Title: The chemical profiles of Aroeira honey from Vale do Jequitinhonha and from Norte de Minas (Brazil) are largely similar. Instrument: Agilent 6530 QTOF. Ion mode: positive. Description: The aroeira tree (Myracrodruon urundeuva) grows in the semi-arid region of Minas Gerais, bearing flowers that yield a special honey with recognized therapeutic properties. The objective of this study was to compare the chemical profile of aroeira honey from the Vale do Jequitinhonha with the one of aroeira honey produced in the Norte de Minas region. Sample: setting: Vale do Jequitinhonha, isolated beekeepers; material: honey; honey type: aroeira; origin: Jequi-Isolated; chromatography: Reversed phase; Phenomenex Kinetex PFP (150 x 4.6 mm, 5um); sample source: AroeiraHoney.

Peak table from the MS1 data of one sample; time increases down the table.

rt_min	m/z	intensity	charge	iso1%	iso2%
10.64	186.045	1.0e3	-	-	-
10.64	163.040	9.5e2	-	-	-
10.64	517.224	9.0e2	-	-	-
10.64	475.328	8.6e2	-	-	-
10.65	141.958	1.2e3	-	-	-
10.65	371.130	1.2e3	-	-	-
10.65	924.018	1.1e3	-	-	-
10.65	135.117	9.3e2	-	-	-
10.65	305.159	9.1e2	-	-	-
10.66	363.116	1.3e3	-	-	-
10.66	273.097	1.0e3	-	-	-
10.66	453.345	9.3e2	-	-	-
10.66	334.155	8.8e2	-	-	-
10.66	443.803	8.7e2	-	-	-
10.67	348.087	1.1e3	-	-	-
10.67	153.138	1.1e3	-	-	-
10.67	132.100	9.0e2	-	-	-
10.67	209.115	2.7e3	-	-	-
10.67	127.073	1.1e3	-	-	-
10.67	234.147	1.0e3	-	-	-
10.67	429.240	9.6e2	-	-	-
10.68	361.148	1.7e3	-	-	-
10.69	455.183	1.8e3	1	32	-
10.69	110.071	1.2e3	-	-	-
10.69	133.103	1.1e3	-	-	-
10.69	255.081	1.0e3	-	-	-
10.69	215.128	9.8e2	-	-	-
10.70	105.070	2.2e3	-	-	-
10.70	943.990	1.9e3	-	-	-
10.70	333.005	1.1e3	-	-	-
10.70	174.092	1.0e3	-	-	-
10.70	130.027	9.5e2	-	-	-
10.70	347.163	8.4e2	-	-	-
10.71	314.130	2.9e3	-	-	-
10.71	223.006	2.4e3	-	-	-
10.71	219.059	2.3e3	-	-	-
10.71	179.069	2.0e3	-	-	-
10.71	265.057	2.0e3	-	-	-
10.71	220.097	1.8e3	-	-	-
10.71	383.124	1.4e3	-	-	-
10.71	350.103	1.2e3	-	-	-
10.71	313.180	9.4e2	-	-	-
10.71	564.363	8.5e2	-	-	-
10.72	281.036	2.8e3	-	-	-
10.72	151.076	2.4e3	-	-	-
10.72	431.100	1.6e3	-	-	-
10.72	179.071	1.6e3	-	-	-
10.72	135.082	1.5e3	-	-	-
10.72	369.147	1.3e3	-	-	-
10.72	134.069	1.3e3	-	-	-
10.72	547.330	1.1e3	-	-	-
10.72	119.050	1.1e3	-	-	-
10.72	263.120	1.0e3	-	-	-
10.72	263.089	8.5e2	-	-	-
10.72	109.077	2.1e3	-	-	-
10.72	292.985	1.0e3	-	-	-
10.72	216.980	1.0e3	-	-	-
10.72	273.221	8.6e2	-	-	-
10.73	128.951	1.6e3	-	-	-
10.73	126.967	1.2e3	-	-	-
10.74	150.128	1.8e3	-	-	-
10.74	279.161	1.3e3	-	-	-
10.74	189.067	1.2e3	-	-	-
10.74	261.045	1.2e3	-	-	-
10.74	163.121	9.4e2	-	-	-
10.75	176.073	1.3e3	-	-	-
10.76	118.065	2.5e3	-	-	-
10.76	303.143	1.5e3	-	-	-
10.76	583.291	1.4e3	-	-	-
10.76	283.109	1.3e3	-	-	-
10.76	137.964	1.2e3	-	-	-
10.76	348.124	1.1e3	-	-	-
10.76	116.931	9.6e2	-	-	-
10.77	110.072	1.0e3	-	-	-
10.77	341.270	9.3e2	-	-	-
10.77	124.038	8.7e2	-	-	-
10.77	261.126	1.9e3	-	-	-
10.77	158.062	1.9e3	-	-	-
10.77	446.796	1.0e3	-	-	-
10.77	128.143	9.2e2	-	-	-
10.77	149.114	9.2e2	-	-	-
10.77	392.289	8.5e2	-	-	-
10.78	223.095	2.0e3	-	-	-
10.78	137.097	1.3e3	-	-	-
10.78	111.092	1.1e3	-	-	-
10.78	339.141	9.6e2	-	-	-
10.78	348.090	9.4e2	-	-	-
10.79	116.072	8.5e2	-	-	-
10.80	234.149	1.4e3	-	-	-
10.80	265.107	1.3e3	-	-	-
10.81	150.092	2.1e3	-	-	-
10.81	267.113	1.5e3	-	-	-
10.81	145.073	1.1e3	-	-	-
10.81	279.157	1.1e3	-	-	-
10.81	311.139	1.0e3	-	-	-
10.81	125.096	9.5e2	-	-	-
10.81	165.055	9.5e2	-	-	-
10.81	109.029	8.8e2	-	-	-
10.81	473.827	8.4e2	-	-	-
10.82	186.149	1.3e3	-	-	-
